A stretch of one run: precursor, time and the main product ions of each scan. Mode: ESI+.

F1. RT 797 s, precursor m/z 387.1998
80.950; 9 | 82.937; 5 | 90.975; 11 | 135.002; 7
172.096; 4 | 216.923; 13 | 218.921; 11 | 222.987; 4
252.917; 4 | 270.976; 5 | 297.280; 4 | 317.146; 5
337.680; 8 | 341.194; 8 | 385.228; 9 | 385.260; 24
385.307; 6 | 387.201; 100

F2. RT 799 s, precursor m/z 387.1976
80.948; 12 | 90.978; 11 | 135.005; 13 | 142.966; 7
162.998; 6 | 171.080; 7 | 198.078; 5 | 216.901; 7
216.923; 15 | 218.918; 15 | 251.166; 5 | 299.331; 6
328.853; 5 | 341.199; 14 | 378.003; 5 | 385.255; 52
385.291; 14 | 387.197; 100

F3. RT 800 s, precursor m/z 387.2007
80.948; 16 | 82.943; 6 | 90.979; 10 | 122.072; 5
137.131; 6 | 159.968; 7 | 208.914; 8 | 216.918; 7
242.841; 7 | 251.015; 7 | 275.049; 7 | 284.818; 8
291.894; 7 | 341.197; 15 | 372.101; 7 | 385.254; 44
385.299; 15 | 387.198; 100

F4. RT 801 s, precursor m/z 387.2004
80.937; 4 | 82.945; 6 | 90.975; 12 | 106.967; 7
138.906; 8 | 148.984; 5 | 216.923; 20 | 218.923; 8
226.952; 6 | 269.144; 5 | 273.140; 6 | 304.981; 8
341.178; 5 | 341.212; 8 | 363.875; 5 | 385.203; 4
385.256; 39 | 387.199; 100

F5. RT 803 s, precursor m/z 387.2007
80.950; 13 | 82.944; 6 | 96.922; 4 | 119.936; 7
161.026; 6 | 216.931; 5 | 219.022; 4 | 220.837; 7
248.981; 5 | 254.980; 5 | 272.954; 4 | 283.154; 4
318.871; 5 | 318.986; 4 | 341.193; 16 | 385.179; 5
385.255; 63 | 387.200; 100

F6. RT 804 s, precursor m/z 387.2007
80.947; 13 | 90.979; 5 | 134.990; 4 | 180.865; 5
184.889; 4 | 190.903; 6 | 216.922; 5 | 218.921; 10
299.155; 7 | 317.001; 5 | 318.993; 8 | 340.781; 6
341.189; 8 | 342.186; 5 | 345.119; 6 | 345.227; 5
385.267; 40 | 387.199; 100

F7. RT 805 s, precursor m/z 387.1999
80.949; 27 | 82.943; 11 | 90.954; 7 | 90.977; 8
135.004; 8 | 148.079; 7 | 158.966; 9 | 184.895; 9
216.925; 26 | 218.906; 8 | 329.051; 11 | 339.847; 8
351.316; 13 | 364.098; 10 | 372.323; 11 | 385.118; 9
385.257; 91 | 387.199; 100

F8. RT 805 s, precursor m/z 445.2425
80.949; 11 | 128.845; 6 | 159.973; 9 | 172.092; 6
208.891; 17 | 216.924; 13 | 216.993; 6 | 243.943; 5
278.883; 5 | 285.857; 6 | 299.168; 6 | 330.839; 6
364.985; 5 | 376.028; 6 | 399.241; 13 | 443.283; 6
443.332; 8 | 445.242; 100

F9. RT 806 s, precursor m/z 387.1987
80.947; 9 | 90.977; 8 | 160.998; 4 | 180.847; 4
188.906; 6 | 216.922; 13 | 218.922; 13 | 226.984; 5
253.087; 6 | 258.779; 5 | 283.153; 12 | 341.189; 15
342.201; 6 | 349.939; 5 | 368.299; 5 | 385.227; 25
385.255; 45 | 387.199; 100

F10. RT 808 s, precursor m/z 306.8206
80.950; 100 | 82.941; 21 | 91.054; 22 | 132.988; 19
138.906; 57 | 140.902; 48 | 170.967; 17 | 191.900; 12
198.935; 24 | 230.898; 18 | 286.873; 28 | 289.031; 17
300.913; 15 | 304.985; 21 | 305.160; 36 | 305.193; 30
305.217; 17 | 305.308; 33

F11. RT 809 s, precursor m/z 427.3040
80.950; 29 | 82.944; 19 | 140.960; 8 | 170.032; 7
177.117; 8 | 203.051; 10 | 218.923; 7 | 226.956; 10
242.281; 8 | 256.829; 8 | 258.883; 7 | 258.945; 12
284.267; 9 | 312.840; 8 | 383.289; 10 | 398.250; 8
425.292; 24 | 427.302; 100

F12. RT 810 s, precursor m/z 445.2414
80.948; 7 | 90.984; 5 | 128.941; 6 | 150.980; 5
183.066; 6 | 191.010; 6 | 209.018; 6 | 216.921; 13
218.924; 6 | 276.859; 5 | 277.862; 6 | 290.848; 6
307.953; 6 | 341.787; 5 | 342.188; 9 | 443.300; 7
443.341; 10 | 445.242; 100

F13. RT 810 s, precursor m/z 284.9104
82.946; 9 | 132.983; 12 | 160.031; 10 | 190.880; 10
216.924; 100 | 218.918; 15 | 226.916; 8 | 237.880; 10
242.281; 12 | 243.286; 13 | 246.902; 8 | 261.900; 31
262.911; 16 | 279.910; 28 | 282.910; 9 | 283.154; 33
283.282; 15 | 283.325; 10

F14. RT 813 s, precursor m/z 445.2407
80.948; 14 | 90.977; 4 | 138.905; 3 | 206.893; 4
208.890; 8 | 216.868; 4 | 216.923; 10 | 218.917; 6
242.848; 6 | 252.268; 3 | 259.129; 4 | 304.909; 4
342.770; 4 | 352.404; 4 | 399.234; 17 | 443.296; 23
443.338; 12 | 445.240; 100

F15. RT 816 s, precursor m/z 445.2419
80.948; 12 | 139.931; 6 | 173.083; 7 | 216.909; 6
221.034; 5 | 262.930; 6 | 276.805; 5 | 276.883; 7
290.857; 5 | 294.871; 7 | 295.199; 5 | 316.855; 5
328.730; 7 | 377.241; 7 | 382.965; 5 | 399.232; 12
443.312; 12 | 445.242; 100

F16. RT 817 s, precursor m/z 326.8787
80.948; 10 | 82.948; 17 | 90.978; 100 | 91.981; 9
146.914; 12 | 158.941; 8 | 158.964; 28 | 203.075; 11
228.117; 10 | 232.978; 9 | 234.907; 10 | 255.928; 9
261.892; 19 | 263.889; 10 | 269.235; 10 | 281.898; 15
285.025; 9 | 286.967; 15

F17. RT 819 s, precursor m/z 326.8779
80.929; 17 | 90.977; 100 | 104.026; 12 | 116.967; 14
158.966; 71 | 212.882; 13 | 233.903; 19 | 235.905; 13
259.134; 17 | 261.892; 17 | 262.898; 14 | 279.902; 24
284.813; 18 | 284.921; 21 | 303.984; 19 | 305.972; 13
325.103; 27 | 325.269; 24

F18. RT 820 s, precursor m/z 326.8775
80.949; 11 | 90.977; 100 | 133.975; 14 | 158.965; 49
170.982; 13 | 172.194; 10 | 175.076; 12 | 187.036; 11
190.902; 24 | 192.886; 12 | 198.864; 10 | 199.992; 9
243.879; 10 | 256.886; 9 | 261.873; 12 | 261.895; 16
279.901; 18 | 284.909; 9

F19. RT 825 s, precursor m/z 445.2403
80.949; 6 | 140.968; 7 | 164.927; 6 | 184.869; 6
206.896; 5 | 216.921; 12 | 239.113; 5 | 244.850; 5
271.982; 5 | 298.212; 5 | 317.307; 5 | 321.010; 7
353.239; 6 | 399.220; 10 | 443.041; 5 | 443.293; 10
443.328; 13 | 445.242; 100

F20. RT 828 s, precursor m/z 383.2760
80.951; 6 | 87.044; 10 | 129.049; 8 | 132.993; 9
134.007; 7 | 134.999; 8 | 146.913; 8 | 158.968; 7
175.036; 6 | 210.974; 6 | 216.925; 39 | 230.039; 8
312.960; 7 | 338.342; 30 | 341.188; 14 | 354.714; 12
366.961; 8 | 383.278; 100

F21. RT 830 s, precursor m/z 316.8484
80.949; 100 | 82.944; 29 | 90.978; 17 | 120.987; 8
148.934; 49 | 149.061; 8 | 150.941; 12 | 158.948; 22
159.970; 7 | 175.030; 7 | 190.903; 25 | 200.856; 13
200.979; 8 | 208.918; 9 | 291.835; 10 | 301.244; 7
315.176; 8 | 315.299; 7

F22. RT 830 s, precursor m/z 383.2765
80.948; 5 | 82.945; 3 | 111.087; 5 | 208.895; 5
216.902; 4 | 216.924; 19 | 217.068; 4 | 255.056; 3
256.001; 5 | 264.895; 6 | 273.041; 6 | 295.175; 8
298.955; 4 | 339.190; 6 | 341.203; 10 | 345.242; 7
367.118; 7 | 383.276; 100

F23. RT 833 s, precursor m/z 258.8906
90.977; 100 | 131.085; 7 | 173.063; 12 | 190.897; 9
190.974; 7 | 220.171; 9 | 233.906; 9 | 236.865; 5
257.141; 21

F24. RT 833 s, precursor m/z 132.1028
86.095; 82 | 110.997; 25 | 111.020; 55 | 112.016; 20
112.048; 27 | 116.967; 15 | 121.967; 78 | 132.104; 100

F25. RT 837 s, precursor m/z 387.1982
80.951; 15 | 90.977; 8 | 135.000; 4 | 148.939; 3
191.976; 3 | 216.924; 7 | 218.915; 9 | 219.088; 3
231.068; 5 | 252.930; 4 | 259.122; 3 | 269.994; 3
270.810; 3 | 305.071; 4 | 330.298; 3 | 367.334; 3
385.256; 43 | 387.198; 100

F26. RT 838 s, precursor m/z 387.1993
82.946; 10 | 90.978; 4 | 135.003; 5 | 158.969; 4
170.160; 4 | 190.904; 4 | 216.917; 4 | 218.986; 6
274.890; 5 | 324.989; 4 | 341.170; 4 | 341.200; 7
342.191; 4 | 380.733; 6 | 385.191; 6 | 385.219; 7
385.260; 26 | 387.202; 100

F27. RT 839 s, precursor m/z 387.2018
80.948; 14 | 82.946; 4 | 90.977; 13 | 103.009; 5
107.965; 4 | 128.956; 4 | 134.998; 5 | 148.979; 5
158.958; 4 | 196.081; 6 | 216.922; 18 | 227.029; 5
283.156; 5 | 324.893; 6 | 341.197; 12 | 385.226; 8
385.263; 28 | 387.200; 100

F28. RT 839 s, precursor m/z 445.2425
80.947; 7 | 90.976; 13 | 101.096; 4 | 107.961; 4
206.897; 4 | 216.924; 11 | 226.952; 6 | 318.975; 5
341.189; 10 | 353.226; 7 | 385.358; 5 | 387.189; 5
399.230; 9 | 400.257; 6 | 443.250; 6 | 443.298; 11
443.340; 5 | 445.241; 100

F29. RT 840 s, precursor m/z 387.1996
80.947; 27 | 90.974; 5 | 115.963; 6 | 148.935; 5
151.049; 8 | 190.909; 7 | 216.918; 25 | 217.919; 7
218.915; 10 | 219.957; 6 | 220.951; 6 | 224.940; 7
251.121; 7 | 251.820; 8 | 270.956; 5 | 385.213; 12
385.256; 35 | 387.197; 100

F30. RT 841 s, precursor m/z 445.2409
80.946; 11 | 90.978; 6 | 117.088; 6 | 216.924; 9
218.922; 4 | 243.941; 4 | 274.893; 7 | 297.844; 4
316.851; 9 | 337.174; 5 | 360.949; 5 | 391.219; 5
399.235; 10 | 422.897; 4 | 423.362; 6 | 426.892; 5
443.300; 13 | 445.241; 100

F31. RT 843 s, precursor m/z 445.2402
80.949; 20 | 82.945; 4 | 96.926; 6 | 107.967; 9
158.963; 5 | 182.990; 5 | 205.112; 4 | 206.900; 7
216.922; 13 | 218.915; 5 | 226.954; 5 | 263.016; 5
320.858; 4 | 322.172; 5 | 379.174; 5 | 442.270; 5
443.334; 22 | 445.240; 100

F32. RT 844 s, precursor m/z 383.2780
85.101; 4 | 90.980; 16 | 107.967; 6 | 196.840; 5
211.093; 6 | 216.927; 23 | 237.169; 6 | 258.963; 7
268.954; 4 | 300.927; 6 | 314.993; 9 | 315.075; 6
322.874; 6 | 338.330; 10 | 341.193; 7 | 344.986; 5
381.191; 4 | 383.280; 100

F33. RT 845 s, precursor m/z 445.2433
80.949; 28 | 82.945; 5 | 90.969; 7 | 125.008; 9
145.996; 5 | 174.026; 6 | 198.871; 7 | 216.920; 10
274.885; 6 | 281.076; 6 | 296.880; 7 | 308.892; 5
318.250; 7 | 324.991; 7 | 348.932; 5 | 399.245; 10
443.330; 7 | 445.240; 100

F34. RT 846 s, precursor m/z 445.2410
134.020; 5 | 152.954; 8 | 180.900; 5 | 184.977; 7
206.897; 5 | 218.928; 8 | 226.954; 8 | 301.073; 6
308.972; 5 | 322.998; 6 | 376.940; 5 | 377.032; 6
398.896; 5 | 399.238; 12 | 400.248; 5 | 420.913; 6
443.281; 9 | 445.242; 100

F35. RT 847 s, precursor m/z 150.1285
80.949; 18 | 82.944; 19 | 91.053; 18 | 92.898; 5
110.064; 4 | 116.953; 3 | 150.126; 100

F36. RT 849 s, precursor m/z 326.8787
82.943; 15 | 90.977; 100 | 108.988; 10 | 135.004; 16
158.962; 34 | 190.906; 12 | 190.968; 10 | 191.976; 9
216.923; 14 | 228.891; 9 | 244.884; 9 | 261.893; 10
269.916; 11 | 279.904; 33 | 287.083; 10 | 305.075; 9
325.069; 9 | 325.327; 10

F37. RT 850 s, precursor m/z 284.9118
80.947; 35 | 90.979; 13 | 212.105; 10 | 216.925; 100
217.882; 10 | 228.896; 12 | 230.879; 12 | 239.150; 12
239.875; 11 | 242.280; 13 | 243.175; 13 | 243.289; 12
246.902; 14 | 251.911; 17 | 261.895; 11 | 281.900; 17
283.145; 12 | 283.278; 14

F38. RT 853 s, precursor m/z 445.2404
80.947; 5 | 82.943; 5 | 90.981; 10 | 140.974; 7
149.848; 10 | 206.892; 5 | 208.890; 8 | 216.919; 10
218.916; 9 | 268.992; 7 | 306.901; 10 | 341.194; 8
387.225; 5 | 399.229; 6 | 404.974; 5 | 443.291; 18
443.334; 13 | 445.236; 100

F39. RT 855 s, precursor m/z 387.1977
80.950; 15 | 82.946; 9 | 90.974; 7 | 148.939; 6
158.941; 4 | 175.837; 5 | 204.957; 6 | 216.922; 10
218.918; 7 | 244.951; 6 | 256.967; 5 | 261.139; 4
261.870; 4 | 295.197; 5 | 304.978; 7 | 346.982; 7
385.256; 44 | 387.199; 100

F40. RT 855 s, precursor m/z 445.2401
80.942; 5 | 135.006; 6 | 147.004; 6 | 162.997; 9
200.970; 6 | 206.895; 6 | 216.921; 11 | 226.946; 5
275.057; 7 | 307.894; 11 | 338.337; 6 | 341.196; 14
399.231; 15 | 443.253; 6 | 443.280; 7 | 443.302; 9
443.333; 11 | 445.241; 100

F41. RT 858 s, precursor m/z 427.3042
80.946; 16 | 90.975; 24 | 113.989; 7 | 161.019; 6
163.968; 9 | 184.888; 7 | 185.016; 7 | 187.001; 6
206.890; 6 | 226.952; 9 | 256.828; 8 | 260.160; 6
278.258; 6 | 285.092; 6 | 295.963; 7 | 419.736; 10
425.166; 7 | 427.305; 100

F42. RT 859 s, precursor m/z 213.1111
130.086; 24 | 213.110; 100

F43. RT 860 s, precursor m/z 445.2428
80.947; 8 | 125.980; 5 | 184.887; 5 | 208.962; 4
216.922; 15 | 218.915; 4 | 260.943; 4 | 274.881; 4
276.061; 4 | 288.956; 4 | 322.815; 5 | 376.852; 4
399.209; 10 | 399.246; 15 | 443.143; 4 | 443.262; 9
443.324; 12 | 445.242; 100

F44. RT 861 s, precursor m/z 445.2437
80.947; 5 | 90.976; 5 | 132.993; 6 | 135.000; 5
172.980; 3 | 176.064; 6 | 208.890; 4 | 216.923; 13
260.889; 3 | 275.019; 3 | 281.036; 4 | 318.916; 5
319.000; 4 | 328.949; 5 | 399.234; 9 | 405.030; 4
443.301; 12 | 445.245; 100

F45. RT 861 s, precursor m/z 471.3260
82.945; 6 | 90.981; 5 | 107.968; 10 | 122.981; 5
138.903; 5 | 171.954; 5 | 174.019; 7 | 197.115; 5
216.930; 14 | 266.921; 7 | 310.009; 5 | 335.913; 10
374.367; 7 | 401.056; 5 | 401.754; 5 | 405.015; 7
414.017; 8 | 471.330; 100

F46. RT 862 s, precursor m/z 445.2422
80.947; 23 | 90.977; 16 | 163.004; 8 | 197.807; 7
208.900; 7 | 216.179; 7 | 216.924; 14 | 218.106; 6
218.922; 8 | 226.952; 16 | 256.952; 6 | 276.882; 16
293.031; 7 | 335.982; 8 | 337.025; 6 | 443.294; 8
443.342; 8 | 445.242; 100

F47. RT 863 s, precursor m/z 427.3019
90.978; 10 | 99.043; 4 | 158.964; 9 | 208.913; 4
210.976; 5 | 218.849; 4 | 226.952; 6 | 245.080; 6
252.855; 5 | 257.896; 4 | 258.899; 5 | 260.926; 4
276.940; 4 | 380.305; 5 | 380.826; 4 | 425.208; 4
425.296; 8 | 427.305; 100

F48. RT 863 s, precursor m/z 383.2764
80.938; 17 | 80.949; 13 | 106.961; 7 | 120.001; 8
138.905; 8 | 190.895; 6 | 191.068; 8 | 216.926; 12
218.918; 7 | 221.876; 8 | 262.904; 8 | 286.988; 9
313.008; 7 | 321.174; 8 | 368.949; 8 | 381.259; 19
381.311; 9 | 383.279; 100

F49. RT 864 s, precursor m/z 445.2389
80.945; 5 | 128.992; 8 | 163.075; 5 | 184.899; 7
189.058; 5 | 208.893; 8 | 216.925; 33 | 226.957; 4
250.994; 4 | 278.971; 5 | 289.072; 4 | 313.290; 4
329.068; 6 | 374.893; 4 | 387.192; 5 | 403.012; 5
443.303; 8 | 445.241; 100

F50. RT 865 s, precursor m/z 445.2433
80.949; 10 | 82.946; 5 | 90.986; 7 | 91.980; 5
162.994; 5 | 175.037; 8 | 187.027; 6 | 192.160; 7
216.926; 16 | 226.950; 14 | 285.054; 5 | 310.997; 6
316.001; 5 | 377.129; 5 | 399.243; 10 | 410.268; 5
443.293; 19 | 445.246; 100

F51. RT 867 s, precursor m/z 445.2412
82.945; 8 | 90.977; 11 | 158.952; 6 | 206.897; 12
208.900; 6 | 216.775; 7 | 216.923; 24 | 226.952; 5
240.968; 4 | 278.911; 5 | 327.144; 5 | 360.309; 5
368.997; 7 | 399.234; 11 | 400.233; 5 | 443.298; 12
443.331; 18 | 445.241; 100

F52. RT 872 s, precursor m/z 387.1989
80.949; 18 | 90.982; 6 | 138.072; 5 | 139.078; 6
190.912; 6 | 216.929; 8 | 222.844; 4 | 260.955; 6
274.921; 4 | 283.145; 6 | 318.983; 6 | 329.010; 5
333.203; 8 | 339.955; 6 | 340.776; 4 | 384.279; 4
385.274; 34 | 387.200; 100

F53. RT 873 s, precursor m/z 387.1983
80.947; 18 | 90.980; 8 | 132.985; 6 | 158.965; 4
186.006; 4 | 216.921; 18 | 217.104; 5 | 218.923; 7
255.112; 4 | 273.997; 6 | 300.808; 5 | 316.985; 4
321.865; 4 | 341.192; 13 | 345.081; 5 | 362.004; 5
385.255; 50 | 387.199; 100

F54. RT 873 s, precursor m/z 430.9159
90.978; 23 | 138.913; 9 | 158.964; 15 | 168.972; 6
203.052; 7 | 208.898; 7 | 216.918; 7 | 226.951; 100
263.098; 7 | 266.825; 8 | 294.947; 6 | 362.932; 7
388.904; 10 | 427.306; 7 | 428.312; 12 | 429.010; 9
429.259; 15 | 429.288; 28

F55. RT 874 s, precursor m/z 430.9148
80.949; 15 | 90.976; 30 | 158.099; 5 | 158.967; 48
184.887; 10 | 225.946; 6 | 226.910; 6 | 226.951; 100
264.855; 5 | 268.840; 6 | 294.940; 6 | 296.867; 12
298.972; 5 | 315.005; 6 | 393.060; 5 | 428.309; 15
429.284; 31 | 429.349; 6

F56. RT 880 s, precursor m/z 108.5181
87.004; 14 | 89.002; 20 | 90.950; 11 | 96.012; 35
97.011; 72 | 98.012; 100 | 106.017; 15

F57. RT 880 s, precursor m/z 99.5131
88.005; 34 | 97.011; 100 | 98.008; 18

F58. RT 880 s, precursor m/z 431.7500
86.096; 43 | 124.999; 17 | 154.999; 16 | 163.016; 30
179.013; 20 | 184.074; 100 | 189.008; 21 | 191.004; 15
211.027; 22 | 215.022; 15 | 225.022; 15 | 237.042; 16
265.059; 15 | 383.164; 21 | 385.173; 27 | 419.256; 22
420.259; 15 | 431.750; 17

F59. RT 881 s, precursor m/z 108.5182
78.002; 7 | 87.003; 63 | 88.006; 7 | 89.009; 6
89.908; 5 | 93.009; 8 | 95.012; 6 | 96.010; 57
97.010; 41 | 98.014; 100 | 98.873; 3 | 99.013; 7
99.106; 7 | 99.948; 5 | 101.011; 7 | 106.017; 16

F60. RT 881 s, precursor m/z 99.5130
74.940; 5 | 79.997; 5 | 87.005; 10 | 88.004; 29
89.000; 4 | 92.948; 4 | 96.009; 7 | 96.987; 5
97.010; 100 | 97.960; 3 | 98.007; 19

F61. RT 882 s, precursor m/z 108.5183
78.001; 9 | 86.012; 7 | 87.005; 89 | 88.007; 16
95.031; 5 | 96.011; 100 | 97.005; 6 | 97.948; 4
98.014; 72 | 98.916; 5 | 99.014; 16 | 101.095; 7
106.015; 9

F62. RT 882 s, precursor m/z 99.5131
79.999; 3 | 87.004; 11 | 88.005; 35 | 88.870; 4
89.001; 7 | 91.001; 4 | 92.949; 4 | 96.010; 11
97.011; 100 | 98.009; 19

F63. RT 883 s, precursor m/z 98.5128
76.896; 8 | 78.000; 5 | 86.005; 8 | 87.004; 69
88.007; 16 | 95.012; 17 | 96.011; 100 | 97.010; 58

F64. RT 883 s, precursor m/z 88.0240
77.994; 41 | 79.021; 60 | 86.006; 100

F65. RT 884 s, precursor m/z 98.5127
74.936; 4 | 86.005; 6 | 87.006; 92 | 88.005; 26
90.950; 10 | 95.010; 11 | 95.985; 5 | 96.010; 100
96.080; 11 | 97.012; 34

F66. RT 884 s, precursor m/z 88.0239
86.007; 100

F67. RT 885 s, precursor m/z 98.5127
77.997; 4 | 86.005; 7 | 86.988; 9 | 87.005; 56
87.927; 5 | 88.005; 7 | 88.023; 7 | 90.947; 5
95.012; 16 | 96.009; 100 | 96.053; 7 | 97.011; 30

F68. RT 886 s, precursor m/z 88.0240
85.006; 29 | 86.008; 100

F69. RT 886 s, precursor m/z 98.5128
78.000; 4 | 85.992; 4 | 86.007; 19 | 87.005; 93
88.007; 6 | 89.952; 5 | 95.011; 4 | 96.010; 100
96.992; 4 | 97.011; 8

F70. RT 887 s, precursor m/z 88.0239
86.007; 100 | 86.506; 23

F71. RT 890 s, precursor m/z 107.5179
75.012; 23 | 77.002; 52 | 78.000; 21 | 86.015; 28
87.003; 100 | 95.013; 90 | 96.010; 67 | 98.014; 40
104.019; 17 | 105.017; 33

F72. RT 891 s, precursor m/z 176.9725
84.960; 47 | 113.971; 13 | 113.990; 14 | 128.952; 21
135.946; 16 | 141.960; 19 | 146.965; 20 | 153.938; 16
153.960; 21 | 154.073; 13 | 157.162; 19 | 158.961; 27
161.976; 37 | 162.975; 100 | 163.940; 24 | 163.995; 17
170.953; 20 | 176.973; 76

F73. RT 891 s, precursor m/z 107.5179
86.008; 63 | 87.005; 35 | 90.902; 13 | 95.012; 100
95.989; 11 | 97.094; 25 | 99.131; 20 | 105.015; 15

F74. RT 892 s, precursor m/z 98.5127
86.007; 7 | 87.004; 87 | 90.948; 7 | 95.013; 14
96.010; 100 | 97.008; 6

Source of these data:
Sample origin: Mus musculus
MS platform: maXis
Sample: treatment: saline, Streptococcus; material: serum
Data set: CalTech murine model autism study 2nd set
